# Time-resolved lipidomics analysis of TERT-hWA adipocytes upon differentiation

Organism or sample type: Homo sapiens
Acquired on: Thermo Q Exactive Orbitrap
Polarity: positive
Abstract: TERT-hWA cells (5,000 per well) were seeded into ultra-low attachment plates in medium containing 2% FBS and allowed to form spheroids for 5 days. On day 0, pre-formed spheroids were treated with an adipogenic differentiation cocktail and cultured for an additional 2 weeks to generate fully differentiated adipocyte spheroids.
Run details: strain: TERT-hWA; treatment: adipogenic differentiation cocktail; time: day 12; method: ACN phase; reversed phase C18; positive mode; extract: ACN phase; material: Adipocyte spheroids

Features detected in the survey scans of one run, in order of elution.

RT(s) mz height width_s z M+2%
402 360.8508 5.2e4 481 - -
402 536.8034 3.8e4 310 - -
402 280.2123 3.1e4 345 - -
402 964.7853 3.0e4 64 - -
402 257.1365 2.6e4 21 - -
405 439.8724 2.7e4 29 - -
405 281.1653 2.4e4 29 - -
408 583.8799 8.0e4 288 - -
408 310.9132 3.6e4 264 - -
410 508.4579 7.6e4 21 - -
410 390.2493 4.4e4 259 - -
410 476.9063 2.8e4 21 - -
413 326.3421 1.0e5 53 - -
413 776.5805 4.8e4 13 - -
413 340.2120 3.5e4 50 - -
413 330.3007 3.1e4 42 - -
413 283.1756 2.6e4 32 - -
416 471.2879 1.5e5 35 1 -
416 798.5140 1.1e5 11 - -
418 328.2485 3.3e4 80 - -
418 374.2541 2.9e4 69 - -
418 369.1891 2.9e4 24 - -
418 262.2532 2.6e4 32 - -
424 516.4268 1.6e5 29 1 -
424 493.3508 1.4e5 29 1 -
424 620.4322 9.0e4 11 - -
424 464.4314 7.7e4 37 - -
424 509.3255 5.2e4 24 - -
424 364.8106 2.7e4 24 - -
424 316.2850 2.6e4 27 - -
426 306.1915 3.8e4 232 - -
426 393.2879 3.8e4 82 - -
426 294.1918 3.2e4 50 - -
426 327.3456 2.3e4 27 - -
429 580.2289 1.5e5 27 1 31
429 606.7880 3.2e4 128 - -
429 445.3312 3.0e4 16 - -
429 563.8219 2.8e4 117 - -
432 759.5026 3.3e4 21 - -
432 411.1723 3.0e4 16 - -
432 295.1157 2.9e4 45 - -
432 273.1389 2.8e4 11 - -
434 478.8445 1.4e5 377 - -
434 710.4916 1.3e5 8 - -
434 573.8506 6.0e4 315 - -
434 448.4004 5.2e4 43 - -
434 371.1015 4.3e4 29 - -
434 1188.6851 4.2e4 13 - -
434 673.5287 3.0e4 13 - -
434 290.1601 2.9e4 37 - -
434 327.1783 2.8e4 40 - -
437 1159.6862 1.4e5 11 1 -
437 420.4053 8.6e4 40 - -
437 1138.7577 7.5e4 11 1 -
437 709.8258 4.3e4 229 - -
437 472.3796 2.8e4 27 - -
437 374.8395 2.7e4 35 - -
440 676.4921 1.6e5 29 1 -
440 1143.7126 7.0e4 11 - -
440 896.7982 5.2e4 222 - -
440 541.4511 3.2e4 96 - -
440 259.2055 3.2e4 43 - -
442 534.4527 8.9e4 45 1 -
442 510.3563 7.1e4 29 - -
442 708.8211 5.6e4 315 - -
442 330.2641 3.4e4 141 - -
442 322.2954 3.1e4 61 - -
442 283.1906 2.8e4 85 - -
442 476.9059 2.8e4 13 - -
445 520.4371 9.9e4 45 1 -
445 530.4427 4.3e4 11 - -
445 752.7915 3.9e4 168 - -
445 468.8907 3.4e4 138 - -
445 257.0998 3.1e4 35 - -
445 469.3644 2.9e4 16 - -
448 504.8592 1.3e5 380 - -
448 534.3954 1.2e5 11 - -
448 535.3990 7.6e4 13 - -
448 548.8291 7.4e4 374 - -
448 447.3151 3.6e4 29 - -
448 418.8105 3.0e4 16 - -
448 309.2838 2.8e4 13 - -
450 859.6069 1.2e5 37 1 -
450 682.8070 7.7e4 256 - -
450 505.8634 7.1e4 296 - -
450 359.2542 5.5e4 485 - -
450 330.3006 4.0e4 69 - -
450 974.8147 3.1e4 58 - -
450 495.8342 3.0e4 66 - -
450 421.8894 2.9e4 35 - -
450 787.8420 2.8e4 48 - -
450 672.7785 2.7e4 45 - -
450 265.1431 2.6e4 24 - -
453 286.9075 6.3e4 410 - -
453 376.3789 6.3e4 40 - -
453 834.7666 3.6e4 45 - -
453 453.8616 3.0e4 104 - -
456 750.7945 6.1e4 296 - -
456 571.3791 5.5e4 13 - -
456 496.8272 3.4e4 27 - -
